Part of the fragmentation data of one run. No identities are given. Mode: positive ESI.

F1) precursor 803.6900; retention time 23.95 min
184.0302 : 1000; 784.8044 : 169; 185.0505 : 161; 785.7959 : 101; 186.0896 : 35

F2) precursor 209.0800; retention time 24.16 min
149.0751 : 1000; 191.0493 : 857; 167.0358 : 456; 139.1035 : 36; 190.1145 : 28; 153.0631 : 20; 163.1749 : 18; 151.0993 : 16

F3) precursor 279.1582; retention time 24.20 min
149.0232 : 1000; 279.1571 : 165

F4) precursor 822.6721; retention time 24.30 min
184.0688 : 1000; 551.5795 : 30; 804.7121 : 30; 549.5604 : 29; 763.7120 : 26; 762.6702 : 20; 523.4810 : 19; 548.4820 : 14; 536.5777 : 13; 460.4931 : 12; 803.8248 : 10

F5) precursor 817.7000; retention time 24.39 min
184.0536 : 1000; 185.0453 : 261; 799.7990 : 249; 186.1262 : 75; 798.9314 : 30

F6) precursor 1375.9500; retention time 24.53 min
1358.2350 : 1000; 1357.3923 : 770; 1359.2218 : 493; 1290.9259 : 357; 837.9215 : 357; 575.6245 : 308; 1340.1273 : 295; 968.1451 : 268; 1087.0664 : 262; 1356.6934 : 224; 548.7111 : 216; 1331.9122 : 210; 576.8993 : 210; 999.7156 : 189; 1255.7642 : 186; 856.7032 : 176; 553.4598 : 166; 838.9667 : 165; 1265.6459 : 164; 1067.0804 : 151; 1317.7115 : 147; 612.6028 : 145

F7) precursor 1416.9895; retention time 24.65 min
1399.1605 : 1000; 871.5980 : 832; 825.4596 : 595; 843.5377 : 587; 569.1980 : 514; 1356.4537 : 487; 850.4198 : 390; 849.6348 : 379; 1398.1493 : 363; 1121.5858 : 357; 1331.9791 : 347; 1269.2179 : 347; 823.4971 : 342; 851.6194 : 328; 1396.2173 : 321; 1359.0265 : 309; 822.5736 : 298; 960.9213 : 298; 565.2350 : 297; 1361.0149 : 296; 839.6831 : 280; 1162.2085 : 270

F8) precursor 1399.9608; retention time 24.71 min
807.3937 : 1000; 847.5763 : 946; 851.6426 : 770; 565.2650 : 705; 850.6888 : 649; 593.2761 : 596; 823.6759 : 557; 825.6248 : 465; 852.6039 : 423; 578.9857 : 406; 1382.3445 : 344; 822.6699 : 299; 575.6153 : 297; 853.6506 : 285; 819.5376 : 283; 549.5747 : 276; 849.7053 : 266; 824.7236 : 265; 548.7273 : 265; 577.6573 : 257; 821.4825 : 237; 576.5865 : 221

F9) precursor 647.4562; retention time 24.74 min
647.4595 : 1000; 441.2929 : 188; 347.1779 : 70; 442.2958 : 53; 591.3973 : 43; 385.2302 : 24; 403.2409 : 20; 592.4008 : 17; 147.1173 : 16; 189.1643 : 15; 348.1812 : 14; 291.1150 : 13; 479.2720 : 6; 386.2331 : 6; 443.3000 : 5

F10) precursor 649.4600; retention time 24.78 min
649.4660 : 1000; 442.2951 : 206; 441.2921 : 89; 592.3999 : 66; 348.1805 : 53; 347.1773 : 51; 443.2984 : 47; 593.4023 : 24; 386.2325 : 20; 404.2435 : 19; 385.2295 : 14; 189.1640 : 13; 147.1170 : 13; 403.2398 : 12

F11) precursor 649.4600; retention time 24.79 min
442.3634 : 1000; 441.4280 : 476; 592.5182 : 404; 443.3425 : 106; 386.3573 : 95; 385.3545 : 69; 593.4796 : 66; 348.3096 : 50; 591.5275 : 46; 347.2635 : 42

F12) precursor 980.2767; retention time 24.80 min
281.0511 : 1000; 341.0172 : 936; 359.0286 : 827; 221.0844 : 821; 355.0701 : 813; 299.0617 : 792; 149.0447 : 779; 225.0430 : 608; 415.0367 : 377; 285.0100 : 363; 239.0951 : 362; 429.0869 : 220; 344.9757 : 219; 400.9873 : 150; 266.9994 : 150; 167.0548 : 128; 207.0322 : 125; 147.0658 : 125; 326.9650 : 89; 209.0115 : 73; 474.9962 : 72; 551.9951 : 54

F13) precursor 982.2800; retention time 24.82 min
221.0843 : 1000; 149.0447 : 915; 355.0698 : 810; 299.0608 : 772; 281.0511 : 688; 341.0173 : 631; 225.0428 : 561; 359.0276 : 531; 357.0675 : 327; 239.0942 : 296; 282.0505 : 292; 283.0483 : 240; 285.0099 : 240; 356.0709 : 224; 342.0180 : 221; 361.0266 : 220; 147.0659 : 216; 343.0144 : 216; 222.0852 : 191; 300.0644 : 184; 415.0333 : 183; 360.0264 : 170

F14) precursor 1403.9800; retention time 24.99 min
1386.2101 : 1000; 576.6252 : 837; 1343.8569 : 785; 1319.0267 : 587; 575.5928 : 513; 577.5179 : 498; 1149.9270 : 433; 1367.8789 : 406; 1385.1912 : 396; 826.7059 : 395; 846.8171 : 292; 578.4692 : 272; 1300.6300 : 265; 851.7284 : 229; 1318.1464 : 227; 1341.2805 : 226; 1377.1853 : 208; 1359.8667 : 199; 1383.1130 : 199; 1361.6230 : 198; 612.6408 : 198; 1216.3348 : 196

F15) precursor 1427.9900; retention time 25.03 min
851.5679 : 1000; 850.5791 : 873; 852.5469 : 721; 576.5857 : 326; 849.4448 : 269; 577.5975 : 242; 853.6129 : 237; 575.5725 : 190; 822.5562 : 123; 578.5638 : 110; 879.6221 : 109; 823.6278 : 108; 878.5829 : 96; 833.5233 : 90; 880.7089 : 90; 824.5225 : 76; 835.5416 : 70; 1409.2477 : 55; 834.5605 : 55; 847.4960 : 53; 604.6144 : 51; 1410.2635 : 49

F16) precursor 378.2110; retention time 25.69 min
360.2306 : 1000; 361.1381 : 589; 115.1272 : 296; 318.2332 : 296; 99.0849 : 253; 123.1340 : 216; 248.1628 : 186; 113.0710 : 177; 157.0892 : 166; 343.2120 : 164; 101.1247 : 135; 342.3294 : 122; 141.1225 : 120; 262.0071 : 94; 320.2231 : 91; 195.1726 : 90; 150.1619 : 60; 319.2412 : 58; 231.0848 : 57; 85.1173 : 57; 125.1685 : 57; 278.3324 : 54

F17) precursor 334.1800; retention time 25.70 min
113.0600 : 1000; 316.2233 : 771; 97.0646 : 717; 99.0431 : 678; 101.0600 : 491; 215.1293 : 475; 210.0244 : 450; 115.0755 : 429; 312.7495 : 406; 109.0657 : 400; 263.0095 : 388; 287.9928 : 333

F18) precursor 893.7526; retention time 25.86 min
893.7460 : 1000; 637.4800 : 141; 611.4642 : 92; 317.2084 : 73; 599.5024 : 42; 639.4952 : 40; 343.2234 : 29; 638.4876 : 27; 549.4850 : 18; 344.2254 : 17; 610.4470 : 16; 226.1064 : 15; 647.6187 : 15; 623.5239 : 14; 731.0103 : 14; 517.7352 : 13; 616.6064 : 13; 367.4528 : 13; 498.9648 : 13; 102.9190 : 12; 152.1285 : 12; 103.0905 : 12

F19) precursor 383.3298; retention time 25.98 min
365.2803 : 1000; 327.0959 : 286; 323.2149 : 193; 253.1746 : 160; 157.1792 : 118; 295.2380 : 89; 123.0091 : 78; 137.0422 : 75; 107.0420 : 58; 197.2115 : 57; 281.2973 : 53; 179.1697 : 52; 267.1379 : 50; 109.1473 : 47; 325.3290 : 46; 285.3176 : 46; 239.1542 : 44; 229.1914 : 43; 213.1469 : 43; 347.3774 : 42; 191.2389 : 40; 301.2655 : 40

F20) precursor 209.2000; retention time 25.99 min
149.0204 : 1000; 191.0186 : 844; 167.0347 : 549; 182.1976 : 68; 153.1606 : 26; 139.1581 : 23; 166.1524 : 14; 152.1750 : 12

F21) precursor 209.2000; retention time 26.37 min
149.0329 : 1000; 191.1179 : 932; 167.1111 : 583; 206.1760 : 25; 191.9606 : 16; 151.1888 : 13

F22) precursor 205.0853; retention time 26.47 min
205.0852 : 1000; 163.1121 : 448; 159.1166 : 443; 149.1324 : 258; 163.9676 : 240; 187.1118 : 233; 162.1028 : 202; 177.1265 : 175; 163.0751 : 164

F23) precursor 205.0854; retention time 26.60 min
205.0858 : 1000; 163.1112 : 393; 159.1171 : 256; 135.1174 : 251; 187.1112 : 239; 189.8451 : 203; 140.0000 : 183; 130.0065 : 165; 189.7832 : 163; 175.8360 : 141

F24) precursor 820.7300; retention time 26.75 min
549.5658 : 1000; 548.6021 : 845; 803.8604 : 365; 547.6249 : 254; 577.6126 : 193; 521.5574 : 183; 520.5752 : 175; 576.6271 : 154; 575.6254 : 107; 522.5715 : 71; 519.5952 : 65; 523.5710 : 60; 574.6383 : 45; 803.0156 : 36; 785.8192 : 35; 550.5411 : 21; 603.7227 : 14; 551.6411 : 12; 573.6647 : 12

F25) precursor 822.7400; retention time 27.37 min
551.5463 : 1000; 550.5773 : 825; 549.5917 : 518; 548.5798 : 232; 805.7552 : 180; 577.5765 : 177; 523.5383 : 166; 522.5085 : 132; 576.5681 : 121; 525.5284 : 111; 524.5291 : 107; 547.5402 : 71; 579.5653 : 61; 521.5482 : 59; 578.6107 : 50; 575.6314 : 35; 552.5179 : 22; 787.8173 : 14; 553.4927 : 12

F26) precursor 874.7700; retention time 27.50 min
857.8410 : 1000; 577.5752 : 439; 576.5755 : 431; 603.5870 : 396; 602.6087 : 386; 575.5953 : 331; 601.6039 : 229; 574.5837 : 209; 550.5408 : 202; 856.8529 : 193; 839.8337 : 162; 551.5502 : 146; 600.5569 : 121; 549.5616 : 76; 578.6485 : 67; 573.6113 : 64; 579.6129 : 61; 604.6335 : 56; 599.5195 : 49; 629.6415 : 47; 605.6044 : 43; 628.6453 : 32

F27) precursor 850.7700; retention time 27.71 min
550.5852 : 1000; 551.5443 : 782; 577.5919 : 700; 576.6090 : 593; 578.5870 : 566; 579.5526 : 476; 549.6312 : 370; 833.8561 : 358; 575.6345 : 184; 605.6133 : 147; 604.6142 : 144; 832.8384 : 115; 603.6220 : 34; 548.8533 : 33; 815.8425 : 14; 552.5377 : 12

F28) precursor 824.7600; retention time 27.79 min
551.5554 : 1000; 550.6041 : 784; 553.5428 : 433; 552.5526 : 367; 525.4993 : 324; 579.5731 : 309; 524.5123 : 308; 549.5505 : 232; 578.6006 : 230; 807.8206 : 164; 523.5804 : 154; 577.5629 : 57; 522.4915 : 29

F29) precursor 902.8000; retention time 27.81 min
602.6556 : 1000; 885.9377 : 880; 603.6522 : 847; 604.6450 : 545; 884.9387 : 438; 605.6340 : 378; 601.6385 : 355; 576.6027 : 187; 630.6776 : 163; 631.6822 : 127; 577.6155 : 113; 867.9164 : 112; 575.6207 : 85; 629.6984 : 60; 866.9612 : 58; 339.3568 : 23; 340.3807 : 20; 628.7057 : 16; 574.5349 : 16; 647.6508 : 16; 573.5765 : 14; 618.6285 : 11

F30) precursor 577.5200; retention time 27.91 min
265.3047 : 1000; 340.3633 : 664; 313.3649 : 544; 239.2932 : 493; 339.3911 : 449; 341.3384 : 380; 247.2777 : 244; 321.3288 : 190; 237.2678 : 169; 314.3520 : 143; 135.1562 : 138; 266.2881 : 122; 503.5939 : 119; 149.1297 : 109; 137.1668 : 85; 312.3271 : 76; 151.1608 : 75; 311.3336 : 74; 320.3278 : 74; 121.1214 : 73; 238.2757 : 69; 502.7315 : 52

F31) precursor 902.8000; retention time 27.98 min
885.9254 : 1000; 884.9417 : 334; 603.6431 : 328; 602.6318 : 325; 604.6334 : 252; 578.6243 : 243; 629.6553 : 238; 605.6359 : 231; 628.6602 : 201; 579.5931 : 188; 867.9285 : 166; 577.6879 : 148; 630.6575 : 129; 550.5945 : 118; 601.6278 : 108; 631.6715 : 106; 551.5676 : 88; 576.6990 : 80; 627.6412 : 75; 549.6202 : 60; 866.9347 : 45; 552.6240 : 34

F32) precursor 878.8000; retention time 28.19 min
579.5254 : 1000; 578.5217 : 946; 605.5408 : 538; 604.5378 : 418; 577.5173 : 298; 603.5341 : 110; 265.2523 : 90; 266.2558 : 75; 95.0851 : 67; 607.5567 : 60; 109.1010 : 48; 606.5512 : 44; 550.4905 : 36; 576.5085 : 36; 135.1168 : 36; 97.1008 : 35; 551.4938 : 28; 121.1010 : 27; 123.1166 : 27; 248.2456 : 27; 240.2400 : 26; 239.2370 : 26

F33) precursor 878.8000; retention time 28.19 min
578.6498 : 1000; 579.5687 : 580; 604.6280 : 415; 577.6965 : 392; 605.6038 : 315; 861.8928 : 196; 603.6989 : 146; 860.9183 : 117; 576.7269 : 48; 606.6116 : 46; 607.6230 : 31; 550.5845 : 28; 551.5801 : 17; 575.6441 : 17; 549.5057 : 13; 580.4994 : 12

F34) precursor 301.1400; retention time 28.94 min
283.1387 : 1000; 241.0294 : 281; 284.1960 : 251; 173.1957 : 134; 259.1601 : 130; 273.2776 : 125; 197.1405 : 123; 255.2370 : 95; 245.1909 : 83; 253.2367 : 72; 265.1508 : 72; 170.9827 : 66; 199.1373 : 66; 155.1007 : 61; 243.1355 : 61; 169.1722 : 58; 195.0911 : 53; 242.1511 : 51; 138.9014 : 48; 200.0239 : 47; 106.9765 : 45; 187.2054 : 44

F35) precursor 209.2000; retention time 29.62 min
149.0109 : 1000; 191.0416 : 893; 167.0408 : 495; 168.0496 : 21

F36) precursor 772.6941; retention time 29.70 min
184.0743 : 1000; 123.0419 : 811; 721.1628 : 576; 366.0923 : 543; 209.0797 : 535; 413.7515 : 527; 263.3221 : 520; 624.6126 : 516; 464.2208 : 495; 458.2771 : 494; 625.6729 : 486; 631.1919 : 469; 495.6769 : 465; 246.1662 : 462; 271.9309 : 462; 171.8352 : 454; 143.0728 : 440

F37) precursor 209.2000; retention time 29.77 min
148.9973 : 1000; 191.0638 : 885; 167.0615 : 493; 182.2240 : 105

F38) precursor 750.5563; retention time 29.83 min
732.7360 : 1000; 692.5286 : 553; 690.4607 : 537; 733.6703 : 442; 731.8959 : 365; 662.7588 : 263; 620.5329 : 247; 676.4484 : 180; 665.4357 : 169; 714.5640 : 167; 691.4736 : 164; 707.6229 : 163; 689.7314 : 147; 494.4207 : 144; 712.6411 : 129; 663.6478 : 126; 715.5260 : 120; 399.3792 : 118; 466.3972 : 118; 716.6310 : 118; 666.1614 : 114; 577.5220 : 105

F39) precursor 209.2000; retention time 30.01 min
149.0374 : 1000; 191.0451 : 838; 167.0260 : 466; 139.1826 : 26; 168.0899 : 20; 163.1096 : 11; 181.0414 : 10

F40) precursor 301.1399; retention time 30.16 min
283.0821 : 1000; 245.0956 : 441; 241.2303 : 437; 284.1335 : 386; 207.2238 : 198; 213.0695 : 173; 242.1472 : 165; 257.0492 : 164; 189.1997 : 133; 137.0831 : 133; 259.2734 : 118; 201.0535 : 95; 129.1076 : 92; 113.1541 : 86; 229.2085 : 64; 69.0185 : 59; 169.0853 : 44; 189.8097 : 43; 242.8761 : 41; 186.1856 : 34; 187.1225 : 32; 155.1153 : 28

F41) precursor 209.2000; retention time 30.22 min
149.0310 : 1000; 191.0792 : 839; 167.0118 : 482; 182.1859 : 71; 190.0791 : 36; 168.1118 : 14; 163.1958 : 10

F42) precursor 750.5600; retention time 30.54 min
732.5754 : 1000; 689.8160 : 459; 690.5971 : 421; 665.4468 : 376; 692.3946 : 374; 706.2760 : 347; 733.5190 : 275; 494.4987 : 198; 620.5028 : 191; 731.6378 : 174; 715.6370 : 165; 619.5088 : 148; 668.7081 : 147; 704.9247 : 144; 451.3783 : 138; 691.6579 : 128; 634.4352 : 127; 626.4621 : 126; 687.3862 : 123; 577.5250 : 120; 742.1182 : 117; 391.2668 : 115

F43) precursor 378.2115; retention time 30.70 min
280.0570 : 1000; 262.0464 : 756; 279.0540 : 611; 261.0439 : 543; 236.0677 : 280; 235.0642 : 268; 298.0667 : 142; 254.0782 : 137; 318.2107 : 110; 360.2139 : 100; 360.2602 : 94; 297.0651 : 83; 95.0849 : 71; 255.0687 : 59; 168.8681 : 58; 147.0051 : 54; 168.8863 : 49; 91.0728 : 47

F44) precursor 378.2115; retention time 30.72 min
360.3026 : 1000; 361.2326 : 604; 318.2234 : 451; 115.1206 : 250; 97.1237 : 212; 99.1154 : 190; 290.2377 : 155; 332.1685 : 137; 171.1305 : 130; 320.2405 : 130; 293.0811 : 121; 157.1321 : 115; 141.1492 : 105; 248.1775 : 102; 300.2202 : 102; 139.0541 : 95; 113.1145 : 94; 123.1456 : 91; 343.3357 : 91; 137.1228 : 90; 111.1127 : 88; 262.1743 : 88

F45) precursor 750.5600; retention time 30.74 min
732.5754 : 1000; 690.6132 : 587; 665.3331 : 452; 620.3790 : 380; 731.8251 : 305; 692.3734 : 305; 733.2212 : 295; 689.9075 : 195; 707.4501 : 177; 663.4766 : 154; 479.4448 : 126; 714.8387 : 125; 705.6647 : 125; 706.3743 : 122; 676.4147 : 118; 493.5336 : 117; 603.4053 : 109; 693.3362 : 108; 720.7777 : 107; 561.6652 : 103; 421.0392 : 102; 472.4107 : 100

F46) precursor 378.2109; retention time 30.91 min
280.0571 : 1000; 262.0468 : 839; 279.0534 : 598; 261.0432 : 446; 236.0681 : 300; 235.0628 : 202; 298.0688 : 145; 360.2594 : 109; 318.2120 : 71; 123.0808 : 67; 99.0432 : 64; 276.0089 : 64; 360.1058 : 63; 221.0802 : 60; 336.3250 : 58; 218.2232 : 47; 299.7102 : 47; 118.8584 : 45; 172.9575 : 42

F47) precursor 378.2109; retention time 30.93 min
360.2427 : 1000; 361.1771 : 826; 318.2746 : 422; 342.2957 : 284; 343.1862 : 278; 359.2701 : 273; 320.1648 : 270; 293.0930 : 232; 113.0970 : 227; 115.1383 : 218; 290.2704 : 212; 319.2593 : 197; 336.0442 : 196; 101.0916 : 193; 111.0988 : 177; 261.1466 : 175; 97.1345 : 172; 332.2481 : 170; 99.0727 : 166; 248.1400 : 156; 157.2020 : 154; 141.1411 : 154

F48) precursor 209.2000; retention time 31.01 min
149.0343 : 1000; 191.0637 : 766; 167.0524 : 528; 139.1560 : 21; 190.0929 : 16; 167.9117 : 12; 153.1910 : 12; 192.1095 : 10

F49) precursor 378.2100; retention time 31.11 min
360.2796 : 1000; 361.2726 : 595; 318.2574 : 415; 113.1119 : 252; 359.3896 : 220; 99.1199 : 198; 262.0901 : 170; 320.1992 : 166; 157.2034 : 161; 123.1510 : 147; 290.1304 : 133; 248.2387 : 127; 115.0320 : 124; 289.2108 : 103; 327.3199 : 102; 343.2932 : 97; 111.1349 : 95; 336.3024 : 94; 319.2782 : 92; 342.1528 : 86; 280.2242 : 73; 276.2672 : 67

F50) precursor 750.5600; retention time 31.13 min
732.6241 : 1000; 690.5589 : 567; 733.5379 : 397; 665.1638 : 330; 692.5693 : 318; 689.6699 : 227; 731.8619 : 210; 715.5302 : 187; 676.5223 : 177; 620.5766 : 158; 705.8511 : 152; 662.5522 : 151; 714.5384 : 144; 706.8133 : 137; 636.5448 : 119; 704.6993 : 118; 479.5350 : 115; 494.4316 : 105; 563.4654 : 103; 604.7216 : 102; 503.4540 : 99; 712.0275 : 98

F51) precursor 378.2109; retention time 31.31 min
280.0575 : 1000; 262.0467 : 795; 279.0540 : 666; 261.0435 : 413; 236.0674 : 331; 235.0643 : 216; 318.2071 : 132; 298.0684 : 129; 360.2612 : 101; 123.0803 : 89; 253.0748 : 81; 258.0971 : 65; 246.8395 : 64; 218.0599 : 61; 360.1140 : 58; 258.0000 : 53; 318.1393 : 52; 221.1468 : 51; 274.7856 : 50; 360.2074 : 50; 248.9174 : 49; 94.0018 : 47

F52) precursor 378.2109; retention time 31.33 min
360.3555 : 1000; 361.2628 : 543; 318.2014 : 344; 115.1435 : 235; 320.2476 : 197; 123.1110 : 166; 157.1281 : 161; 141.1667 : 145; 262.3024 : 145; 113.1095 : 142; 97.0899 : 141; 343.3692 : 140; 293.0739 : 122; 334.2712 : 118; 231.0586 : 112; 342.2845 : 112; 261.1324 : 112; 316.2437 : 100; 319.1552 : 99; 315.1937 : 92; 248.2286 : 88; 155.1950 : 87

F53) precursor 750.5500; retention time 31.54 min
732.6683 : 1000; 689.7179 : 534; 690.6418 : 430; 692.0747 : 388; 665.1940 : 382; 731.9061 : 321; 733.4498 : 259; 715.5907 : 222; 521.4560 : 215; 714.3365 : 185; 494.4821 : 185; 687.3745 : 174; 676.4587 : 167; 507.3022 : 165; 692.9457 : 146; 620.4018 : 138; 666.0075 : 123; 472.4663 : 120; 479.4119 : 119; 662.5604 : 111; 649.7601 : 106; 704.4903 : 106

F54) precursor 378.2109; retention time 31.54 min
280.0571 : 1000; 262.0470 : 885; 279.0539 : 729; 236.0677 : 495; 261.0437 : 382; 235.0644 : 300; 298.0687 : 178; 254.0784 : 137; 253.0735 : 129; 360.2581 : 117; 123.0813 : 112; 360.1115 : 103; 95.0859 : 75; 209.9931 : 72; 320.1935 : 64; 229.1418 : 62; 180.1195 : 58; 168.8550 : 58; 134.0598 : 53; 142.0735 : 53

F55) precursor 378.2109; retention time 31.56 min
360.2104 : 1000; 361.2816 : 636; 318.2399 : 376; 99.0687 : 301; 320.3025 : 197; 248.2688 : 190; 343.1799 : 179; 262.1457 : 172; 292.9226 : 171; 115.0608 : 168; 123.1357 : 165; 111.0709 : 125; 101.0888 : 112; 334.3057 : 101; 279.2018 : 87; 289.2841 : 84; 342.2982 : 79; 157.1382 : 78; 155.1807 : 74; 109.9954 : 73; 141.1626 : 71; 341.1956 : 71

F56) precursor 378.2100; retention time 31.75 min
360.2886 : 1000; 361.3132 : 632; 318.1055 : 382; 157.1798 : 248; 248.1217 : 236; 141.1723 : 200; 113.1327 : 199; 343.2464 : 196; 342.3176 : 176; 99.0402 : 171; 115.1037 : 160; 319.1862 : 144; 320.1399 : 140; 261.0673 : 139; 359.2660 : 137; 293.1690 : 135; 290.1795 : 130; 97.0470 : 121; 111.0892 : 114; 334.1856 : 102; 95.0897 : 94; 247.2396 : 80

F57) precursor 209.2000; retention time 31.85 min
149.0275 : 1000; 191.0893 : 896; 167.0314 : 608; 182.2331 : 104; 139.0984 : 49; 167.9828 : 23; 151.1665 : 15; 191.9312 : 11

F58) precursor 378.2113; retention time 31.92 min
360.3727 : 1000; 361.2605 : 560; 293.0243 : 276; 318.2585 : 266; 320.2548 : 254; 123.1470 : 252; 99.1269 : 218; 319.1437 : 205; 290.2573 : 173; 334.1485 : 171; 342.2952 : 162; 315.0927 : 147; 142.1755 : 138; 262.0147 : 136; 343.3212 : 133; 157.1412 : 118; 137.1569 : 104; 359.2894 : 100; 248.2096 : 97; 265.1293 : 82; 317.3016 : 79; 141.1629 : 78

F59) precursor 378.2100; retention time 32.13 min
280.0573 : 1000; 262.0468 : 742; 279.0535 : 599; 261.0435 : 488; 236.0676 : 149; 298.0684 : 120; 235.0632 : 80; 115.0753 : 80; 297.0598 : 76; 342.2318 : 74; 360.2263 : 72; 212.1301 : 63; 112.1469 : 63; 274.1261 : 59; 254.0326 : 56; 132.8856 : 54; 157.0853 : 54; 99.0430 : 53; 357.1746 : 53; 276.0058 : 47; 246.8489 : 45; 148.1188 : 44

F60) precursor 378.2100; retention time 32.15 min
360.2689 : 1000; 361.2152 : 720; 318.2335 : 515; 319.2540 : 261; 115.1000 : 249; 343.2672 : 226; 99.1306 : 214; 293.1709 : 211; 290.1990 : 169; 141.1787 : 157; 322.1859 : 140; 276.3376 : 132; 157.1439 : 119; 113.1010 : 114; 342.3417 : 107; 350.1815 : 90; 271.2362 : 86; 336.2856 : 84; 316.3275 : 80; 139.0197 : 78; 265.2369 : 76; 262.1542 : 76

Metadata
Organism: Homo sapiens
MS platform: LTQ Orbitrap Velos
Sample: time: 8 h; material: hepatocarcinoma cell line cells; extract: chloroform/methanol lipid phase (MPLEx); treatment: mock infection (no virus); method: lipidomics LC-MS/MS positive mode, LTQ Orbitrap Velos
Title: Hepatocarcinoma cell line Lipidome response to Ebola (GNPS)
